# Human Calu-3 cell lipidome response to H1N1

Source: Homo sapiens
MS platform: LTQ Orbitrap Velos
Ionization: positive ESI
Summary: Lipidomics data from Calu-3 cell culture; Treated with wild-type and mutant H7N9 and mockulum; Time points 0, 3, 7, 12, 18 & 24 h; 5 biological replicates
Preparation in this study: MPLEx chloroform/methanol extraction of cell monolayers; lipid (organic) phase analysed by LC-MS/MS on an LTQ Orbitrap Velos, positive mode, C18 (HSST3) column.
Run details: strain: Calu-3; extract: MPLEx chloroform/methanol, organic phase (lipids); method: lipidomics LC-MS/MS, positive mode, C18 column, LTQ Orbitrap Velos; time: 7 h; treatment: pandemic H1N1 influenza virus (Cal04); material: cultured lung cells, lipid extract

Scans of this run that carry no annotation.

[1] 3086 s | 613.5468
225.1189 ... 44.1%
263.2726 ... 35.8%
271.3217 ... 33.7%
278.9906 ... 15.2%
281.1942 ... 100.0%
297.1550 ... 15.0%
307.3269 ... 20.8%
353.3860 ... 17.7%
371.4456 ... 45.1%
373.2530 ... 26.6%
541.1525 ... 19.9%
556.4035 ... 16.1%
557.3978 ... 57.2%
596.5709 ... 28.8%

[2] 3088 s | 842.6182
184.0612 ... 98.2%
265.1910 ... 25.4%
461.4086 ... 24.8%
522.6788 ... 29.3%
564.1002 ... 32.2%
617.6427 ... 56.6%
679.4430 ... 25.7%
768.7688 ... 36.6%
782.6487 ... 100.0%
783.5237 ... 90.6%
799.8169 ... 27.9%
804.8075 ... 27.0%
824.8143 ... 52.9%
826.0071 ... 43.5%

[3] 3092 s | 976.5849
388.1997 ... 30.6%
583.6486 ... 49.4%
616.3926 ... 29.0%
629.4203 ... 27.9%
656.1951 ... 31.0%
678.6245 ... 32.3%
782.7434 ... 100.0%
848.5865 ... 36.9%
879.7980 ... 31.6%
915.7217 ... 27.3%
917.5265 ... 40.6%
923.5314 ... 28.7%
957.8575 ... 87.7%
958.6532 ... 67.9%

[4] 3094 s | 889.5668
345.3158 ... 15.7%
549.1793 ... 6.3%
563.6680 ... 7.9%
577.6100 ... 10.8%
605.2009 ... 8.9%
629.6244 ... 100.0%
706.8855 ... 12.3%
713.6012 ... 7.0%
717.2063 ... 6.7%
725.6189 ... 6.4%
807.7452 ... 9.3%
829.6814 ... 6.1%
830.5771 ... 14.3%
871.6392 ... 55.3%

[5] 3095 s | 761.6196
184.0111 ... 100.0%
185.0582 ... 15.5%
504.2939 ... 2.0%
505.3622 ... 3.1%
522.4492 ... 2.4%
523.4404 ... 2.1%
575.4915 ... 2.3%
576.5671 ... 27.1%
577.5644 ... 1.8%
620.7362 ... 2.8%
702.5104 ... 5.4%
703.6599 ... 6.9%
718.5148 ... 3.6%
743.6617 ... 7.9%

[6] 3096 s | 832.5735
183.9935 ... 100.0%
185.0666 ... 2.0%
489.4542 ... 1.4%
502.4327 ... 2.2%
506.4398 ... 1.3%
520.3984 ... 2.1%
549.2205 ... 2.2%
625.7490 ... 1.6%
626.6533 ... 2.0%
647.6487 ... 2.3%
707.6284 ... 1.3%
745.5321 ... 13.2%
773.6301 ... 9.4%
814.6329 ... 10.4%

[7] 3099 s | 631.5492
93.0687 ... 32.8%
94.0721 ... 14.1%
95.0844 ... 53.7%
96.0876 ... 21.0%
97.1000 ... 19.3%
107.0842 ... 29.2%
109.0998 ... 31.3%
110.1030 ... 15.0%
121.0996 ... 25.4%
122.1028 ... 10.3%
123.1152 ... 15.8%
135.1149 ... 12.0%
163.1460 ... 15.6%
631.5483 ... 100.0%

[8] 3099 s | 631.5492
163.1380 ... 13.7%
268.1984 ... 15.3%
271.2515 ... 16.1%
290.2109 ... 24.5%
291.2353 ... 17.0%
329.2843 ... 14.9%
339.3042 ... 46.6%
340.3355 ... 69.9%
341.3216 ... 48.3%
345.2717 ... 36.1%
346.3515 ... 100.0%
347.2707 ... 63.7%
557.6041 ... 20.6%
613.5443 ... 19.7%

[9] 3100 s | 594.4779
104.1057 ... 100.0%
124.9981 ... 5.2%
184.0706 ... 24.4%
453.4239 ... 1.8%
594.4769 ... 25.1%

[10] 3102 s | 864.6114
463.3795 ... 34.0%
502.3476 ... 38.0%
646.3668 ... 29.1%
665.0100 ... 30.4%
690.6957 ... 28.7%
723.7030 ... 41.4%
730.6080 ... 86.3%
761.5417 ... 72.9%
805.7085 ... 78.4%
820.6222 ... 58.1%
832.6243 ... 100.0%
846.8856 ... 42.3%
849.5200 ... 83.9%
862.0250 ... 27.3%

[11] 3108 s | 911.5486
282.9536 ... 58.0%
627.4103 ... 2.1%
629.5925 ... 25.8%
630.2100 ... 1.2%
651.5405 ... 100.0%
652.5042 ... 1.0%
669.6491 ... 5.3%
893.6346 ... 1.0%

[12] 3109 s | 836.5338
184.0176 ... 19.9%
508.3457 ... 8.0%
629.6490 ... 4.8%
651.5868 ... 44.4%
653.5376 ... 4.2%
695.7224 ... 3.1%
738.5607 ... 4.2%
748.4313 ... 3.9%
749.5028 ... 4.0%
776.5353 ... 3.7%
777.5103 ... 33.3%
778.4003 ... 7.2%
800.5487 ... 3.7%
818.6401 ... 100.0%

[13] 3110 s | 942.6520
286.8938 ... 17.8%
309.3372 ... 20.2%
555.4193 ... 16.8%
562.2850 ... 13.7%
637.7747 ... 23.5%
673.6059 ... 14.8%
714.3539 ... 25.0%
792.5150 ... 18.0%
884.7838 ... 24.3%
890.0520 ... 14.1%
904.7876 ... 15.3%
924.1598 ... 19.3%
924.7639 ... 100.0%
925.6168 ... 55.4%

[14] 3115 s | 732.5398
184.0222 ... 100.0%
184.9978 ... 16.1%
186.0706 ... 3.1%
478.8828 ... 1.6%
617.9835 ... 1.0%
671.6857 ... 2.2%
672.4968 ... 3.7%
673.1864 ... 1.0%
713.7008 ... 2.1%
714.6246 ... 1.8%
722.8170 ... 1.6%

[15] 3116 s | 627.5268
91.0531 ... 11.3%
93.0686 ... 6.4%
95.0843 ... 20.3%
97.1000 ... 7.3%
105.0684 ... 9.6%
109.0997 ... 13.5%
119.0840 ... 16.4%
121.0995 ... 7.5%
123.1152 ... 8.9%
133.0993 ... 12.2%
203.1764 ... 18.6%
341.3004 ... 100.0%
395.3100 ... 8.4%
627.5250 ... 73.8%

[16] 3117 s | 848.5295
102.0536 ... 1.8%
120.9645 ... 16.9%
124.0353 ... 6.3%
222.0106 ... 100.0%
341.3007 ... 4.8%
443.2468 ... 1.4%
463.2151 ... 1.7%
627.5259 ... 6.2%
649.5079 ... 17.1%
747.4801 ... 1.3%

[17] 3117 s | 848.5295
221.9638 ... 100.0%
443.3455 ... 1.0%
562.3749 ... 1.3%
564.3763 ... 1.4%
627.5677 ... 17.3%
649.5629 ... 75.8%
650.3125 ... 2.2%
747.5599 ... 80.3%
748.3096 ... 2.3%
816.6852 ... 1.3%

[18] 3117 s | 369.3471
95.0844 ... 19.8%
109.0999 ... 26.5%
121.0997 ... 11.8%
123.1154 ... 13.3%
135.1151 ... 30.5%
147.1149 ... 42.5%
149.1305 ... 17.5%
161.1304 ... 39.0%
175.1458 ... 19.2%
189.1612 ... 11.9%
215.1765 ... 13.7%
243.2074 ... 13.1%
259.2386 ... 15.3%
369.3468 ... 100.0%

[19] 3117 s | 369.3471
135.0486 ... 38.5%
147.1103 ... 39.0%
161.1107 ... 46.2%
175.2158 ... 35.5%
189.1425 ... 42.4%
203.1619 ... 47.9%
215.2397 ... 41.6%
229.1679 ... 38.9%
233.1867 ... 57.5%
243.1801 ... 100.0%
257.2773 ... 59.1%
259.2127 ... 53.3%
273.1996 ... 53.1%
287.2270 ... 80.3%

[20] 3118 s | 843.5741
116.0686 ... 3.9%
120.9649 ... 3.6%
124.9978 ... 1.9%
184.0705 ... 100.0%
185.0754 ... 2.9%
218.9195 ... 1.5%
219.1701 ... 2.0%
222.0106 ... 11.6%
234.2027 ... 1.6%
249.2045 ... 1.9%
252.2679 ... 2.1%
259.7443 ... 1.6%
264.2646 ... 14.6%
661.4163 ... 19.9%

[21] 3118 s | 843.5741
184.0609 ... 18.8%
264.2277 ... 82.7%
476.3282 ... 21.2%
488.3167 ... 27.1%
502.3608 ... 45.3%
520.6885 ... 48.3%
659.7802 ... 29.2%
661.4948 ... 100.0%
743.5157 ... 43.8%
755.6959 ... 17.7%
785.2998 ... 82.9%
812.6306 ... 24.2%
826.7231 ... 32.8%
837.1338 ... 35.3%

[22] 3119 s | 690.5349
166.0487 ... 5.6%
184.0860 ... 100.0%
246.1900 ... 8.6%
295.2994 ... 4.6%
393.4609 ... 3.2%
428.4813 ... 6.8%
529.2264 ... 7.2%
566.2921 ... 9.3%
654.6240 ... 22.8%
672.5842 ... 15.1%

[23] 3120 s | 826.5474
120.9646 ... 23.9%
184.0706 ... 100.0%
222.0106 ... 50.9%
223.0143 ... 9.6%
224.0144 ... 6.0%
339.2845 ... 6.8%
340.2880 ... 10.1%
367.3157 ... 7.7%
368.3189 ... 8.6%
459.2427 ... 5.5%
460.2486 ... 4.3%
488.2768 ... 4.3%
605.5334 ... 6.0%
685.4178 ... 7.1%

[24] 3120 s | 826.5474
487.0497 ... 69.8%
564.5767 ... 73.4%
627.5665 ... 65.3%
646.8829 ... 67.9%
653.7938 ... 49.1%
681.6635 ... 53.0%
705.0375 ... 100.0%
721.5674 ... 68.8%
729.6941 ... 85.9%
782.2755 ... 49.7%
788.7057 ... 56.5%
800.8069 ... 49.7%
803.2799 ... 56.1%
809.1732 ... 98.9%

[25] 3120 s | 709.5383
124.9980 ... 2.5%
184.0707 ... 100.0%
185.0743 ... 36.1%
186.0750 ... 28.8%
187.0784 ... 3.8%

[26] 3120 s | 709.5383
184.0221 ... 100.0%
184.9971 ... 42.1%
186.0150 ... 44.5%
187.0595 ... 6.2%
311.1746 ... 2.8%
471.3057 ... 1.2%
499.5975 ... 1.2%
608.5142 ... 2.5%
611.3546 ... 1.3%
652.5345 ... 2.8%
667.6323 ... 1.3%
673.8319 ... 2.0%
680.4767 ... 2.1%
693.3669 ... 2.0%

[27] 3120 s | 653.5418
91.0531 ... 94.1%
93.0687 ... 59.3%
95.0844 ... 100.0%
97.0999 ... 24.2%
105.0686 ... 73.8%
107.0842 ... 31.3%
109.0998 ... 49.1%
117.0684 ... 31.0%
119.0841 ... 61.9%
121.0995 ... 23.2%
123.1152 ... 28.8%
131.0838 ... 38.7%
133.0994 ... 41.9%
145.0992 ... 27.6%

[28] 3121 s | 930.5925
299.1884 ... 12.1%
301.0423 ... 14.3%
301.9227 ... 10.5%
670.6655 ... 19.8%
674.3996 ... 15.6%
688.6282 ... 10.2%
702.4536 ... 14.7%
744.7130 ... 11.0%
783.9771 ... 11.8%
800.7201 ... 18.7%
870.6760 ... 14.5%
894.4534 ... 11.5%
912.7917 ... 100.0%
913.7920 ... 37.4%

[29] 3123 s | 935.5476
95.0843 ... 1.5%
109.0996 ... 1.1%
119.0840 ... 1.0%
203.0494 ... 2.3%
265.0044 ... 4.3%
283.0148 ... 100.0%
443.2461 ... 2.4%
489.2306 ... 1.1%
651.2810 ... 1.1%
653.5402 ... 15.3%
675.5228 ... 20.3%
693.5327 ... 2.9%
935.5430 ... 2.0%

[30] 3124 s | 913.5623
184.0705 ... 8.6%
265.0048 ... 3.5%
283.0146 ... 100.0%
284.0181 ... 30.1%
285.0190 ... 17.7%
341.3004 ... 3.5%
342.3037 ... 2.3%
369.2736 ... 2.2%
629.5422 ... 2.3%
630.5454 ... 3.6%
631.5477 ... 16.3%
652.5247 ... 2.4%
653.5320 ... 8.8%
913.5577 ... 2.5%

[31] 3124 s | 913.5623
282.9954 ... 52.2%
283.9914 ... 16.0%
284.9539 ... 6.2%
369.2704 ... 2.6%
629.6359 ... 5.6%
630.5809 ... 10.0%
631.6183 ... 17.8%
651.5947 ... 16.4%
652.6163 ... 57.6%
653.5857 ... 100.0%
654.3018 ... 3.0%
670.7114 ... 2.7%
671.6225 ... 3.9%
895.8140 ... 2.0%

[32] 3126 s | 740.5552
154.9622 ... 5.3%
183.9718 ... 100.0%
185.0068 ... 5.9%
211.0257 ... 6.5%
265.2828 ... 21.1%
303.2368 ... 12.8%
401.2612 ... 7.3%
403.2305 ... 12.3%
421.3136 ... 18.4%
599.5609 ... 7.2%
600.4230 ... 21.0%
605.6525 ... 47.2%
682.5782 ... 15.0%
694.3182 ... 5.2%

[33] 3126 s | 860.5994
120.9645 ... 9.1%
124.9975 ... 2.8%
184.0706 ... 100.0%
185.0740 ... 14.4%
186.0751 ... 3.6%
207.9950 ... 50.9%
245.7327 ... 1.5%
262.0472 ... 16.0%
283.0128 ... 5.0%
573.4731 ... 1.6%
603.5258 ... 1.5%
653.5378 ... 9.4%
675.5204 ... 11.3%
677.5251 ... 2.5%

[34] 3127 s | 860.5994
208.0030 ... 22.2%
317.3569 ... 14.3%
512.2242 ... 13.2%
521.7449 ... 13.5%
550.2437 ... 24.4%
603.6272 ... 21.3%
633.4449 ... 13.6%
653.7302 ... 24.9%
658.7116 ... 11.2%
675.5515 ... 100.0%
759.6791 ... 28.6%
762.6252 ... 47.8%
773.7311 ... 74.1%
842.7468 ... 11.7%

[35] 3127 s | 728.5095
95.0844 ... 2.7%
109.0998 ... 2.6%
123.1153 ... 1.7%
146.9797 ... 100.0%
184.0706 ... 37.9%
211.2024 ... 2.8%
239.2334 ... 2.3%
413.2009 ... 3.4%
441.2316 ... 3.2%
523.4646 ... 46.1%
544.4901 ... 1.4%
545.4457 ... 40.7%
669.4370 ... 10.6%
728.5098 ... 3.2%

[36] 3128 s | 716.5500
154.9442 ... 1.7%
184.0087 ... 100.0%
184.9916 ... 2.1%
210.9416 ... 2.1%
375.3767 ... 1.7%
393.3664 ... 4.8%
403.2668 ... 2.2%
404.3104 ... 3.4%
421.3541 ... 4.2%
422.3491 ... 2.1%
579.6268 ... 3.4%
580.5694 ... 5.3%
581.8215 ... 1.6%
716.5497 ... 33.1%

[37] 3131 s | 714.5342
183.9710 ... 100.0%
184.8431 ... 2.5%
375.2230 ... 1.9%
403.2529 ... 2.5%
476.4960 ... 2.6%
482.4251 ... 1.3%
502.4468 ... 2.4%
573.4802 ... 5.1%
579.6284 ... 1.5%
654.5023 ... 6.3%
655.5544 ... 6.3%
659.5588 ... 1.7%
696.3770 ... 1.2%

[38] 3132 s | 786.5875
183.9901 ... 100.0%
185.0706 ... 6.5%
186.0386 ... 4.8%
195.0137 ... 3.3%
522.4587 ... 6.6%
601.5441 ... 14.4%
614.6150 ... 4.3%
645.5154 ... 51.5%
663.4983 ... 6.1%
727.5718 ... 18.4%
728.5812 ... 3.8%
743.4918 ... 45.4%
768.5657 ... 14.9%
786.5817 ... 5.0%

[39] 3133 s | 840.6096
183.9839 ... 100.0%
207.0293 ... 19.0%
237.9657 ... 16.9%
634.3580 ... 7.3%
653.6124 ... 10.5%
654.6465 ... 17.5%
655.5428 ... 69.3%
739.5726 ... 12.7%
742.6942 ... 7.9%
780.5677 ... 17.7%
781.4037 ... 16.1%
782.4510 ... 22.6%
784.6862 ... 9.1%
822.7355 ... 96.1%

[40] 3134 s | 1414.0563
706.6246 ... 83.4%
707.5850 ... 100.0%
708.5604 ... 28.5%
720.5984 ... 12.6%
721.6147 ... 15.9%
722.6483 ... 3.5%
791.6370 ... 1.1%
792.6660 ... 1.7%
889.7017 ... 5.0%
890.7031 ... 7.6%
891.8384 ... 2.5%
1354.1780 ... 4.1%
1355.1010 ... 2.4%

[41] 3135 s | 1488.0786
706.5613 ... 77.1%
707.5638 ... 26.3%
720.6053 ... 11.9%
721.6508 ... 3.1%
782.5773 ... 100.0%
783.5798 ... 39.4%
796.6086 ... 14.6%
797.6151 ... 5.5%
889.6349 ... 5.6%
890.6548 ... 2.9%
965.6963 ... 5.0%
966.6813 ... 3.6%
1429.1001 ... 3.6%
1430.0984 ... 3.6%

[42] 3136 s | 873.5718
184.0706 ... 100.0%
185.0744 ... 12.1%
249.0944 ... 4.2%
264.9942 ... 4.1%
283.0147 ... 33.6%
284.0169 ... 10.4%
346.6772 ... 4.9%
380.8547 ... 4.8%
443.2065 ... 4.1%
613.5446 ... 4.8%
623.1837 ... 4.0%
706.5182 ... 7.2%
830.3542 ... 4.8%
834.9664 ... 4.9%

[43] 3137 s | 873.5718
184.0180 ... 5.8%
283.0034 ... 44.6%
284.0125 ... 7.6%
589.6412 ... 8.4%
591.3900 ... 93.6%
612.5013 ... 6.9%
613.6625 ... 100.0%
688.6215 ... 21.1%
786.7163 ... 15.1%
813.9093 ... 13.4%
814.6488 ... 8.0%
827.5745 ... 7.8%
855.5017 ... 32.6%
856.5114 ... 14.0%

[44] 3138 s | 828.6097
184.0628 ... 31.7%
305.0586 ... 2.1%
306.0294 ... 3.7%
450.5249 ... 3.4%
478.4748 ... 4.0%
546.6299 ... 3.2%
600.4589 ... 2.4%
645.5273 ... 12.2%
741.6511 ... 3.1%
768.0103 ... 2.5%
769.5485 ... 100.0%
771.0706 ... 5.1%
772.4863 ... 5.8%
810.6475 ... 11.7%

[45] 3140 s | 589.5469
141.1765 ... 4.8%
253.2883 ... 6.0%
263.3170 ... 10.0%
277.2545 ... 5.3%
281.2654 ... 25.4%
289.2813 ... 5.8%
307.3610 ... 8.8%
504.6035 ... 4.4%
513.5313 ... 5.7%
530.6253 ... 6.8%
570.5438 ... 11.1%
571.6975 ... 20.8%
572.5890 ... 9.5%
589.5509 ... 100.0%

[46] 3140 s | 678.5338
184.0039 ... 100.0%
184.9940 ... 4.0%
450.8543 ... 1.1%
482.4781 ... 1.7%
510.5003 ... 1.0%
622.5184 ... 2.3%
660.5917 ... 5.3%
661.5082 ... 14.8%

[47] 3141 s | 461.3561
103.0034 ... 4.4%
127.9519 ... 4.1%
138.8694 ... 3.2%
149.0212 ... 100.0%
256.3003 ... 4.0%
262.8198 ... 4.1%
314.2083 ... 3.5%
332.7866 ... 4.0%
368.2205 ... 3.5%
405.1197 ... 7.9%

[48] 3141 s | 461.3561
181.1412 ... 14.4%
251.0948 ... 36.6%
297.8497 ... 13.9%
331.2272 ... 14.3%
345.3238 ... 14.0%
367.1153 ... 20.0%
387.4521 ... 5.7%
405.2136 ... 11.3%
411.4950 ... 14.0%
419.2540 ... 26.7%
443.1304 ... 21.6%
449.2522 ... 12.8%
452.7559 ... 100.0%

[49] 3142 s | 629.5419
93.0687 ... 31.2%
95.0843 ... 64.6%
97.0999 ... 23.6%
107.0841 ... 24.4%
109.0997 ... 44.0%
119.0839 ... 10.5%
121.0994 ... 38.2%
123.1151 ... 23.8%
133.0992 ... 11.2%
135.1147 ... 24.1%
163.1456 ... 12.9%
267.2637 ... 10.4%
341.3002 ... 72.9%
629.5408 ... 100.0%

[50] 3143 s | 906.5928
183.9657 ... 14.2%
267.0632 ... 19.7%
502.5435 ... 14.7%
503.1505 ... 11.7%
603.6802 ... 23.1%
626.4423 ... 16.6%
641.7983 ... 35.3%
688.6255 ... 15.6%
846.5236 ... 41.8%
847.7363 ... 100.0%
848.6580 ... 17.7%
871.2202 ... 13.1%
888.5151 ... 58.6%
889.8799 ... 11.5%

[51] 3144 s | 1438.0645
706.5206 ... 92.1%
707.4958 ... 4.2%
708.5467 ... 1.3%
720.6660 ... 12.4%
730.5739 ... 2.0%
731.5388 ... 2.3%
732.5470 ... 100.0%
733.6179 ... 2.0%
746.5664 ... 15.3%
791.6960 ... 1.1%
889.6031 ... 7.1%
915.6400 ... 6.6%
917.5735 ... 1.5%
1379.0674 ... 4.9%

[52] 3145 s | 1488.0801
706.5708 ... 68.9%
707.6810 ... 3.6%
720.6534 ... 9.6%
732.6180 ... 25.4%
746.6720 ... 4.7%
756.5947 ... 27.2%
770.6456 ... 3.9%
782.5797 ... 100.0%
783.6163 ... 3.5%
796.6895 ... 12.5%
889.7460 ... 4.3%
965.7903 ... 7.4%
966.7142 ... 3.1%
1429.2061 ... 6.3%

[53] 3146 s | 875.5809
353.3596 ... 10.5%
613.6526 ... 6.8%
614.6599 ... 39.9%
615.6768 ... 100.0%
689.8813 ... 17.0%
690.6578 ... 57.6%
725.5316 ... 8.1%
727.6139 ... 6.3%
733.5935 ... 6.6%
815.4349 ... 21.0%
816.5552 ... 21.7%
824.1940 ... 8.7%
856.9772 ... 18.3%
857.7799 ... 28.7%

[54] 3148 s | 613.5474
171.0654 ... 8.2%
183.1549 ... 10.7%
185.1909 ... 7.3%
199.0942 ... 6.6%
201.1891 ... 6.7%
203.2266 ... 30.6%
215.1679 ... 6.3%
269.2527 ... 100.0%
271.3208 ... 12.1%
283.3096 ... 9.4%
287.3187 ... 29.0%
309.3068 ... 16.9%
327.3120 ... 10.1%
381.4485 ... 14.4%

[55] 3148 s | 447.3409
99.1103 ... 10.3%
109.1249 ... 3.3%
141.1500 ... 43.1%
149.0000 ... 3.3%
162.0339 ... 2.6%
207.2546 ... 2.2%
289.0872 ... 100.0%
307.1765 ... 13.5%
341.2412 ... 3.4%
349.4245 ... 5.1%
365.7406 ... 2.4%
390.2015 ... 2.1%
411.3268 ... 3.9%
431.2032 ... 6.4%

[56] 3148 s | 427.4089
93.0537 ... 9.2%
97.1001 ... 18.0%
101.0585 ... 43.3%
111.0426 ... 100.0%
111.1151 ... 13.9%
129.0529 ... 63.1%
148.0266 ... 5.2%
157.0560 ... 4.7%
185.1143 ... 12.4%
190.2200 ... 5.1%
267.0081 ... 5.4%
296.0978 ... 5.5%
311.2475 ... 5.3%
418.3134 ... 5.4%

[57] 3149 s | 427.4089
111.0670 ... 87.9%
121.0575 ... 34.0%
125.0782 ... 33.1%
129.0097 ... 35.9%
163.1745 ... 25.6%
171.0843 ... 21.5%
191.1557 ... 17.2%
211.1595 ... 35.0%
269.2241 ... 100.0%
279.3502 ... 20.4%
328.3408 ... 67.7%
368.1501 ... 22.1%
409.3292 ... 63.7%
421.2871 ... 40.5%

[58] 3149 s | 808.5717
184.0802 ... 100.0%
185.0947 ... 5.2%
310.2192 ... 1.8%
327.2880 ... 2.2%
460.4338 ... 1.3%
484.3604 ... 1.8%
625.6300 ... 2.1%
628.6396 ... 6.4%
646.7394 ... 1.9%
749.5820 ... 12.1%
764.7205 ... 2.7%
765.3367 ... 1.7%

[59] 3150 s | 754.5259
146.9798 ... 89.6%
184.0707 ... 24.8%
413.2009 ... 1.6%
467.2465 ... 1.9%
549.4802 ... 42.3%
571.4612 ... 100.0%
695.4525 ... 71.8%
754.5255 ... 47.4%

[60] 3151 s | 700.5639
146.9795 ... 7.0%
184.0704 ... 33.8%
221.7971 ... 2.6%
252.2637 ... 10.0%
256.2607 ... 3.7%
264.2647 ... 100.0%
282.2751 ... 10.0%
337.2693 ... 2.9%
495.4706 ... 5.3%
503.5677 ... 2.6%
504.5140 ... 3.7%
520.5028 ... 9.1%
641.4413 ... 14.1%
679.9627 ... 3.0%
